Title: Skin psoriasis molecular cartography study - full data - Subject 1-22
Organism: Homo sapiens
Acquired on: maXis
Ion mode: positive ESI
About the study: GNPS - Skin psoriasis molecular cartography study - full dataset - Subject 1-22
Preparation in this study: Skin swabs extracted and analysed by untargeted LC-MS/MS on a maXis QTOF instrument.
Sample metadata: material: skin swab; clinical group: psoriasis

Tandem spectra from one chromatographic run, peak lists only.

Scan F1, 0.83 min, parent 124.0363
#mass/charge I
89.0601 0.16
107.0295 0.08
124.0391 1.00

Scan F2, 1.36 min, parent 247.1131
#mass/charge I
107.0732 0.07
113.9021 0.08
115.0774 0.06
117.0920 0.10
175.0433 0.07
183.1141 0.08
224.9387 0.09
247.1140 1.00

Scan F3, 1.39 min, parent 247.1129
#mass/charge I
101.0593 1.00
115.0515 0.54
117.0860 0.53
139.0340 0.41
219.0292 0.54
227.9387 0.54
229.1443 0.57
231.1146 0.48
240.9044 0.40

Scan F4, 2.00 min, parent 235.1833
#mass/charge I
86.0984 1.00
109.1014 0.38
111.0790 0.30
209.0376 0.19
217.1121 0.29
232.0550 0.23

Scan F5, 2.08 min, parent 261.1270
#mass/charge I
183.0730 0.14
219.0981 0.06
225.1475 0.12
226.1531 0.09
234.0592 0.07
243.9467 0.07
261.1300 1.00

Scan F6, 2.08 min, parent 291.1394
#mass/charge I
107.0682 0.07
123.0422 0.15
132.1045 0.10
179.0736 0.07
189.1738 0.08
204.0296 0.09
205.0150 0.03
205.0939 0.05
246.0542 0.05
247.1013 0.05
257.1021 0.08
257.2509 0.07
291.1417 1.00

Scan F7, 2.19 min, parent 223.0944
#mass/charge I
97.9680 0.14
113.0572 0.08
147.0850 0.12
178.0803 0.11
179.0310 0.14
188.1115 0.11
207.1199 0.08
223.0934 1.00

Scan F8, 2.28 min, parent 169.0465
#mass/charge I
99.0777 0.09
111.0788 0.10
114.0536 0.12
124.1101 0.08
140.1054 0.12
141.0498 0.21
167.0755 0.12
169.0486 1.00

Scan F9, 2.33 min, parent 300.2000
#mass/charge I
133.0788 0.07
177.1078 0.11
179.1738 0.06
180.0595 0.04
195.1175 0.11
197.0842 0.06
221.1410 0.04
225.1281 0.07
240.2528 0.04
257.2392 0.05
258.2517 0.15
258.9453 0.07
261.0455 0.06
267.2405 0.06
275.2580 0.04
283.1730 1.00
284.1808 0.14
300.1967 0.03

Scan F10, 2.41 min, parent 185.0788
#mass/charge I
107.0527 0.12
127.9799 0.17
143.9525 0.11
153.0566 0.24
154.0628 0.06
159.9635 0.09
160.0171 0.12
163.1152 0.17
170.0542 0.06
179.9838 0.10
185.0815 1.00

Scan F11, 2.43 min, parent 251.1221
#mass/charge I
113.9608 0.07
115.9562 0.06
117.0898 0.12
195.0954 0.08
211.0932 0.06
251.1255 1.00

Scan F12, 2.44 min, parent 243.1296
#mass/charge I
109.0985 0.09
111.0457 0.19
132.1047 0.25
192.1043 0.11
197.1268 0.71
198.1312 0.23
224.0131 0.03
225.0630 0.13
225.1205 0.09
227.1245 0.16
243.1335 1.00

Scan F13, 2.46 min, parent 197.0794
#mass/charge I
95.0870 0.09
125.0592 0.30
151.0394 0.11
174.9710 0.12
179.0698 0.11
197.0786 1.00

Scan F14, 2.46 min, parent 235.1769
#mass/charge I
87.1018 0.10
163.0266 0.07
173.0058 0.06
173.0837 0.07
181.0403 0.08
217.1052 0.08
219.0509 0.07
226.0430 0.07
235.1794 1.00

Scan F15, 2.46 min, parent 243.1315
#mass/charge I
86.0945 0.08
90.0623 0.09
111.0789 0.12
121.0983 0.09
133.1003 0.07
136.9562 0.08
170.9995 0.09
172.1204 0.10
183.1038 0.09
185.1256 0.13
197.1285 0.40
198.1266 0.10
218.0416 0.08
220.9373 0.09
243.1306 1.00

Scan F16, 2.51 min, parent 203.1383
#mass/charge I
130.9983 0.20
151.0716 0.08
168.0965 0.16
187.0924 0.30
203.1366 1.00

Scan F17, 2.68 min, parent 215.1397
#mass/charge I
112.1230 0.98
141.0538 0.89
154.1188 0.72
155.1063 0.74
156.1054 0.91
169.0811 0.84
181.0894 0.75
186.9201 1.00
190.9646 0.60
197.1188 0.79

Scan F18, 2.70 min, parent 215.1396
#mass/charge I
95.0788 0.07
101.0615 0.24
154.1193 0.28
181.0861 0.16
192.9927 0.10
197.1146 0.12
209.0246 0.16
215.1356 1.00

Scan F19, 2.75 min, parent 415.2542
#mass/charge I
95.0837 0.13
111.0672 0.25
177.1139 0.17
204.1207 0.18
226.1050 0.12
233.0799 0.23
255.2219 0.19
261.0191 0.18
293.0057 0.22
309.0927 0.16
319.2005 0.21
330.9546 0.17
331.2115 0.22
351.1042 0.06
371.2400 0.16
373.0301 0.14
415.2491 1.00

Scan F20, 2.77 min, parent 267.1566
#mass/charge I
95.0848 0.10
150.0066 0.09
168.0306 0.06
175.1030 0.10
187.1001 0.09
204.0804 0.08
226.1000 0.02
249.1466 0.08
250.1512 0.06
251.1912 0.06
267.1535 1.00

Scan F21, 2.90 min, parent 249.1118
#mass/charge I
130.0766 0.05
157.0641 0.07
159.0800 0.12
160.0876 0.05
167.9990 0.06
172.0480 0.04
187.0783 0.16
191.0649 0.04
191.1001 0.06
201.0476 0.05
203.0704 0.09
206.0914 0.05
216.8333 0.04
217.0795 0.05
226.9911 0.06
231.0984 0.11
247.1626 0.06
249.1093 1.00

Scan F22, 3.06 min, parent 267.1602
#mass/charge I
99.0762 0.06
99.1162 0.09
153.0874 0.09
155.1048 0.09
167.0661 0.09
187.0705 0.09
189.0458 0.08
189.1245 0.12
199.0753 0.09
204.0816 0.10
206.0973 0.09
209.1317 0.09
231.1502 0.09
232.0937 0.09
237.1125 0.10
249.1098 1.00
249.1533 0.08
265.1469 0.09

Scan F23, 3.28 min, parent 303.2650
#mass/charge I
134.9993 0.13
151.0798 0.17
163.1085 0.12
167.1102 0.16
178.1748 0.10
184.1683 1.00
185.1588 0.10
209.1258 0.12
233.1392 0.11
257.9605 0.14
267.1605 0.46
267.1932 0.20
269.1622 0.12
303.2679 0.73

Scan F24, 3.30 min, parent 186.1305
#mass/charge I
109.0588 0.17
121.0689 0.15
124.9712 0.15
135.0829 0.12
136.9932 0.05
145.1027 0.08
161.0960 0.04
163.1129 1.00
163.9053 0.04
169.0854 0.17
181.0051 0.05
181.1261 0.31
181.9492 0.13
182.1253 0.12

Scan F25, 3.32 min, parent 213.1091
#mass/charge I
125.9854 0.09
143.9963 0.08
201.0372 0.03
213.1085 1.00

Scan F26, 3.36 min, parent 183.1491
#mass/charge I
97.9669 0.17
105.0741 0.11
107.0847 0.14
139.0748 0.15
143.9958 0.17
156.1356 0.12
157.1419 0.09
159.9686 0.31
161.9619 0.15
164.0720 0.08
179.9775 0.11
183.1473 1.00

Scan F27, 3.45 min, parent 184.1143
#mass/charge I
95.0095 0.03
127.0722 0.11
128.9599 0.10
143.9954 0.08
153.0552 0.16
161.0967 0.62
161.9619 0.05
162.1034 0.09
163.1167 0.12
166.0811 0.11
167.1071 0.10
168.1077 0.03
177.9803 0.10
179.1051 0.23
181.1010 0.14
181.1210 0.15
184.1162 1.00

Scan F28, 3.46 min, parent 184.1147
#mass/charge I
81.0721 0.17
93.0673 0.14
97.9675 0.11
153.0645 0.16
156.1419 0.14
156.9847 0.09
161.0981 0.72
163.1145 0.42
167.0902 0.09
167.1370 0.14
168.1015 0.12
170.0502 0.13
174.9930 0.11
179.1008 0.06
181.1242 0.07
184.1149 1.00

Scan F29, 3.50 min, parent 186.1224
#mass/charge I
79.0205 0.12
127.0962 0.04
132.9799 0.10
136.9474 0.10
161.0983 0.14
163.1116 1.00
164.1176 0.32
181.1185 0.14
183.1345 0.14

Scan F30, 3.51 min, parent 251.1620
#mass/charge I
191.1444 0.05
211.0984 0.08
251.1614 1.00

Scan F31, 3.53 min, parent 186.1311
#mass/charge I
89.0363 0.04
127.0968 0.13
141.9566 0.08
145.1039 0.19
145.9400 0.07
160.0499 0.08
162.1058 0.06
163.1154 1.00
163.1608 0.04
163.9414 0.09
164.1162 0.12
164.9382 0.07
167.1098 0.05
170.0621 0.07
181.1246 0.39
182.1281 0.07
182.9472 0.07
186.1281 0.68

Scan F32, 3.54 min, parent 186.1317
#mass/charge I
79.0202 0.08
97.1007 0.04
121.0671 0.14
127.0389 0.07
127.0943 0.07
133.0986 0.10
136.9505 0.07
145.1002 0.07
162.0110 0.05
163.1135 1.00
164.1146 0.12
167.1572 0.08
168.1086 0.07
180.1131 0.08
181.1236 0.35
186.1283 0.63

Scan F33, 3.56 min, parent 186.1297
#mass/charge I
75.0259 0.13
93.0393 0.12
95.0884 0.23
102.9760 0.19
125.0270 0.09
126.0506 0.13
145.1047 0.30
162.1115 0.15
163.1147 0.65
164.1131 0.13
181.1221 0.91
182.1226 0.11
182.1307 0.16
186.1295 1.00

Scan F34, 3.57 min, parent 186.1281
#mass/charge I
84.0465 0.10
125.0598 0.07
127.0932 0.15
140.9975 0.09
142.9622 0.13
142.9949 0.07
143.9953 0.09
145.1027 0.07
163.1139 1.00
163.9530 0.02
164.1243 0.07
170.0068 0.05
170.1319 0.02
181.1270 0.31
186.1281 0.84

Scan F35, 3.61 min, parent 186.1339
#mass/charge I
75.0232 0.13
116.0715 0.08
125.0320 0.03
127.0884 0.09
145.1050 0.14
163.1118 1.00
169.1244 0.06
181.1247 0.45
181.9488 0.08
182.1298 0.06
186.1318 0.76

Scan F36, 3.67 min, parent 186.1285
#mass/charge I
75.0262 0.09
93.0357 0.07
107.0523 0.14
121.0748 0.14
127.0948 0.09
139.1100 0.10
145.1015 0.32
147.0976 0.10
163.1143 0.73
164.1143 0.05
167.0332 0.10
167.0688 0.10
169.0901 0.07
177.9518 0.08
181.1279 0.35
186.1281 1.00

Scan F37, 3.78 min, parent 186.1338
#mass/charge I
75.0217 0.09
103.0547 0.11
108.0568 0.10
121.0684 0.15
126.0637 0.10
127.0975 0.13
135.0843 0.10
143.9932 0.07
145.1052 0.14
163.1142 0.87
164.1141 0.27
168.0979 0.12
180.0151 0.11
181.1237 0.52
182.1248 0.13
183.1342 0.09
186.1320 1.00

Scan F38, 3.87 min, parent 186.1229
#mass/charge I
109.0995 0.10
128.0942 0.06
145.1047 0.07
146.1077 0.06
163.1159 1.00
181.1259 0.22
181.9527 0.04
182.1237 0.05

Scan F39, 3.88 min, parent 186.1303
#mass/charge I
77.0082 0.07
92.9573 0.06
93.0373 0.03
95.0125 0.04
96.0911 0.06
107.0521 0.04
112.0859 0.08
127.0990 0.05
143.0959 0.06
145.1046 0.22
158.1421 0.04
163.1140 1.00
164.1208 0.05
168.1003 0.05
181.1237 0.48
182.1314 0.13
183.1226 0.04
186.1310 0.80

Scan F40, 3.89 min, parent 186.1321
#mass/charge I
95.0152 0.06
97.0510 0.04
127.0894 0.20
135.0782 0.03
140.9938 0.03
143.0904 0.05
145.1049 0.13
158.1301 0.07
162.9694 0.04
163.1146 1.00
164.1189 0.12
165.1086 0.04
167.0477 0.04
168.0645 0.03
181.1264 0.19
182.1246 0.04
186.1299 0.73

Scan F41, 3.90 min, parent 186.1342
#mass/charge I
79.0290 0.07
89.0450 0.05
91.0204 0.03
99.0618 0.05
99.9900 0.05
102.9700 0.04
125.0969 0.06
127.0915 0.04
145.1107 0.05
161.9998 0.06
163.1140 1.00
163.9430 0.06
164.1191 0.07
165.1248 0.06
169.1217 0.04
181.0519 0.05
181.1242 0.33
182.1270 0.04

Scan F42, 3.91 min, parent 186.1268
#mass/charge I
75.0269 0.03
89.0441 0.09
95.0845 0.06
98.9764 0.04
99.0577 0.06
102.9712 0.03
127.0911 0.08
140.9937 0.05
141.0897 0.06
145.9884 0.05
151.0738 0.05
159.9834 0.05
163.1142 1.00
164.1144 0.32
165.0978 0.05
181.1268 0.21
182.1256 0.09
186.1294 0.87

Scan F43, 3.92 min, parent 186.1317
#mass/charge I
93.0379 0.04
107.0486 0.04
118.9411 0.05
127.0977 0.04
139.0728 0.06
145.1070 0.11
146.1045 0.07
147.9953 0.05
149.1287 0.03
154.0617 0.04
162.9968 0.04
163.1152 1.00
164.1153 0.21
169.0833 0.03
169.1183 0.05
181.1246 0.29
186.1312 0.45

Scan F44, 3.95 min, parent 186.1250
#mass/charge I
75.0233 0.05
107.0535 0.07
125.0391 0.06
127.0922 0.11
145.0991 0.10
163.1119 1.00
163.9421 0.04
164.1181 0.10
165.1173 0.07
167.1028 0.05
169.1182 0.03
171.1005 0.05
180.0186 0.04
181.1240 0.43

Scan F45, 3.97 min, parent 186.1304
#mass/charge I
89.0393 0.08
99.0605 0.04
107.0600 0.03
121.0692 0.03
122.0678 0.03
127.0751 0.05
127.0936 0.03
139.0905 0.04
145.1055 0.07
146.9575 0.03
153.0867 0.05
163.1150 1.00
164.1163 0.25
165.1194 0.05
168.1186 0.05
181.1237 0.21
181.9497 0.06
186.1335 0.65

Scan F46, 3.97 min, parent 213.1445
#mass/charge I
84.0511 0.07
133.1052 0.10
143.9976 0.10
148.9713 0.07
162.0109 0.17
169.1238 0.12
172.1678 0.08
213.1423 1.00

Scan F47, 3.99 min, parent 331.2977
#mass/charge I
97.1017 0.19
120.1055 0.16
171.0202 0.18
187.1175 0.15
197.1094 0.10
212.2015 1.00
213.1957 0.14
251.1699 0.11
258.9187 0.12
259.0550 0.09
267.2005 0.09
283.9192 0.16
295.1926 0.16
296.1957 0.12
303.1253 0.10
307.2114 0.14
315.1633 0.10
327.0753 0.16

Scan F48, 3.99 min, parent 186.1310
#mass/charge I
77.0071 0.09
101.9625 0.06
121.0659 0.10
127.0936 0.20
128.0965 0.05
145.1061 0.10
161.9643 0.05
162.0084 0.06
163.1140 0.79
164.1143 0.12
167.0711 0.05
169.0464 0.06
181.1229 0.27
182.1138 0.02
186.1314 1.00

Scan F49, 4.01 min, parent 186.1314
#mass/charge I
75.0238 0.04
107.0549 0.06
121.0643 0.09
127.0915 0.06
128.1089 0.08
141.0534 0.05
143.0908 0.05
145.1071 0.23
163.1154 0.94
164.1188 0.15
181.1234 0.46
181.9473 0.06
182.1258 0.04
183.1158 0.05
186.1296 1.00

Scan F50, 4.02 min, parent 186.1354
#mass/charge I
93.0353 0.06
95.0165 0.06
108.0521 0.04
121.0690 0.03
123.1119 0.03
125.0881 0.03
127.0889 0.11
131.0378 0.04
145.1056 0.30
146.1006 0.03
163.1145 1.00
164.1130 0.29
168.1098 0.04
181.0861 0.03
181.1258 0.42
181.9723 0.03
182.1239 0.02
186.1320 0.89

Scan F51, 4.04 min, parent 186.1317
#mass/charge I
83.0884 0.06
93.0355 0.04
99.0582 0.03
121.0655 0.04
127.0960 0.08
131.9781 0.03
143.9324 0.03
145.1020 0.04
146.1059 0.04
162.0123 0.04
163.1150 1.00
163.9599 0.03
164.1154 0.16
170.0505 0.03
181.1215 0.24
181.9458 0.03
182.1286 0.08
186.1322 0.71

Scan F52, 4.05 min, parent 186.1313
#mass/charge I
79.0203 0.05
85.1003 0.04
99.0621 0.04
107.0503 0.06
111.0798 0.05
121.0652 0.05
127.0911 0.06
127.8397 0.02
135.9710 0.04
145.1053 0.11
151.1078 0.02
159.9707 0.03
163.1148 1.00
164.1165 0.15
181.1258 0.39
182.1216 0.04
183.1323 0.05
186.1293 0.84

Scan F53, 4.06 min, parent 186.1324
#mass/charge I
97.0539 0.04
100.0643 0.05
121.0998 0.04
135.0859 0.07
145.1028 0.03
147.1046 0.03
159.0033 0.03
161.9472 0.02
163.1140 1.00
164.1169 0.11
177.0138 0.03
177.1272 0.02
181.1270 0.23
181.9495 0.05
181.9941 0.03
182.1249 0.07
186.1317 0.86

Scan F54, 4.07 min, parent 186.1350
#mass/charge I
75.0264 0.02
85.1047 0.05
95.0136 0.02
99.0584 0.03
102.9688 0.04
107.0521 0.07
111.0505 0.02
133.1005 0.03
135.0838 0.02
145.1053 0.09
146.1022 0.03
147.1013 0.04
151.1147 0.02
153.0127 0.04
153.0569 0.03
163.1144 1.00
164.1218 0.08
181.1241 0.39

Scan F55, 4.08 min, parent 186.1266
#mass/charge I
85.0452 0.03
109.0649 0.03
113.0792 0.03
121.0709 0.03
127.0742 0.03
127.0913 0.06
145.1052 0.14
146.1112 0.03
162.0093 0.03
163.0057 0.04
163.1153 0.66
164.1172 0.09
166.1148 0.03
167.1466 0.05
180.1006 0.03
181.1256 0.18
182.1249 0.09
186.1303 1.00

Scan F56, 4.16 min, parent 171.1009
#mass/charge I
85.0634 0.17
91.0506 0.14
107.0854 0.20
111.0462 0.10
111.0813 0.09
119.0349 0.11
125.0969 0.26
171.0995 1.00

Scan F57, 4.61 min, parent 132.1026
#mass/charge I
86.0952 0.62
86.1917 0.12
86.4606 0.05
132.0996 1.00

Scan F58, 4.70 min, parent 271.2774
#mass/charge I
95.0903 0.06
97.0614 0.04
97.0959 0.02
98.9823 0.02
184.1731 0.01
211.1276 0.03
220.1377 0.05
223.0275 0.03
225.1518 0.03
240.2312 0.56
241.2341 0.27
242.0698 0.02
248.9733 0.04
254.2462 0.02
255.1655 0.04
255.2277 0.03
269.1306 0.05
271.2747 1.00

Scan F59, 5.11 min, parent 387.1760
#mass/charge I
99.0417 0.05
105.0691 0.04
113.0603 0.05
119.0200 0.03
119.0471 0.21
120.0549 0.03
131.0687 0.09
145.0482 0.03
237.8847 0.04
249.1100 0.13
267.1222 0.12
268.2625 1.00
269.2643 0.19
270.2636 0.04
352.1450 0.03
367.2589 0.04
371.2735 0.03
385.1342 0.03

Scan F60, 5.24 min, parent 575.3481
#mass/charge I
97.1028 0.23
135.0901 0.29
171.1031 0.30
189.1126 0.56
199.0963 0.23
227.1305 0.22
245.1467 0.56
369.2272 1.00
370.2398 0.25
387.2340 0.65
389.2424 0.39
397.2203 0.42
415.2361 0.30
416.2433 0.24
539.3254 0.25
557.3271 0.70
558.3264 0.38
575.3538 0.26

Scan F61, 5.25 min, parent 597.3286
#mass/charge I
135.1094 0.11
145.1056 0.10
159.0786 0.10
227.1260 0.08
278.1450 0.06
279.1240 0.08
285.1143 0.09
306.1951 0.06
349.2357 0.06
399.1028 0.08
403.1452 0.06
409.2164 0.23
425.2746 0.07
427.2291 0.08
542.2946 0.06
576.0958 0.07
595.2997 0.09
597.3308 1.00

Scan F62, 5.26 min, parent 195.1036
#mass/charge I
95.0475 0.12
137.0781 0.14
167.0708 1.00
168.0753 0.50
176.1020 0.15

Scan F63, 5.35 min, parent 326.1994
#mass/charge I
161.0954 0.25
265.0772 0.26
268.2661 1.00
283.1609 0.18
285.2871 0.35
287.0961 0.10
296.1881 0.22
307.1856 0.08
309.1878 0.25
309.2269 0.15
311.2249 0.07
315.2278 0.08
326.1982 0.24

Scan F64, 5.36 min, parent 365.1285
#mass/charge I
139.0541 0.05
165.0684 0.24
167.0879 0.16
200.9711 0.13
211.2117 0.29
232.1761 0.16
237.1184 0.28
257.1351 0.13
261.1525 0.23
275.1501 0.19
298.1851 0.25
323.1701 0.24
348.2161 0.20
365.1325 1.00

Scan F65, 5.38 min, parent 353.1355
#mass/charge I
111.1195 0.12
113.0753 0.12
273.0058 0.08
311.1618 0.05
315.1380 0.20
318.2093 0.11
331.3113 0.09
335.2229 0.10
353.1353 1.00

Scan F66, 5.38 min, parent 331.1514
#mass/charge I
107.0850 0.08
148.9876 0.90
149.9940 0.08
163.1466 0.12
167.0009 0.14
177.1281 0.10
189.1130 0.10
193.1228 0.14
205.0879 0.10
255.2086 0.14
256.8657 0.10
268.2615 1.00
269.2666 0.16
277.2210 0.10
295.2239 0.13
295.2725 0.11
329.3181 0.54
331.1497 0.28

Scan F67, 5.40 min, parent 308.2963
#mass/charge I
111.1152 0.15
117.1101 0.05
171.1364 0.13
183.1744 0.33
193.1188 0.10
208.1694 0.14
221.1141 0.10
248.0954 0.08
266.2120 0.21
308.2977 1.00

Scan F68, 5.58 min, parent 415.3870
#mass/charge I
120.1018 0.08
191.1451 0.06
219.1872 0.09
248.1002 0.05
254.1726 0.04
271.0939 0.06
296.2969 1.00
297.2962 0.23
298.3108 0.06
313.1980 0.07
313.2848 0.07
331.2035 0.05
356.2553 0.02
358.1531 0.07
379.1725 0.07
387.2212 0.06
413.2828 0.10
415.3885 0.32

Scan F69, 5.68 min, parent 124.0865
#mass/charge I
98.0473 0.02
124.0882 1.00

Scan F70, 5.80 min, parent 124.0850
#mass/charge I
109.0425 0.13
117.9632 0.09
124.0867 1.00

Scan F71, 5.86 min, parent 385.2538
#mass/charge I
159.1039 0.06
183.2081 0.11
213.1622 0.09
255.1990 0.03
265.1649 0.08
317.2941 0.08
327.0827 0.11
328.0809 0.12
349.2125 0.06
369.2520 0.06
385.2581 1.00

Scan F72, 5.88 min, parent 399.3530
#mass/charge I
216.1779 0.02
296.2939 1.00
297.2961 0.26
379.3143 0.02
397.2365 0.02
399.3543 0.14

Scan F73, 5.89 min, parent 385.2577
#mass/charge I
121.0670 0.07
164.0707 0.08
169.0969 0.08
189.1236 0.13
214.1431 0.06
253.1430 0.08
265.1709 0.05
267.1467 0.06
283.1475 0.06
336.1461 0.06
336.2530 0.07
347.2940 0.06
385.2596 1.00

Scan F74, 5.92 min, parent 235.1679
#mass/charge I
86.0932 0.89
97.1015 0.78
179.1087 1.00
212.9601 0.61
230.0007 0.96
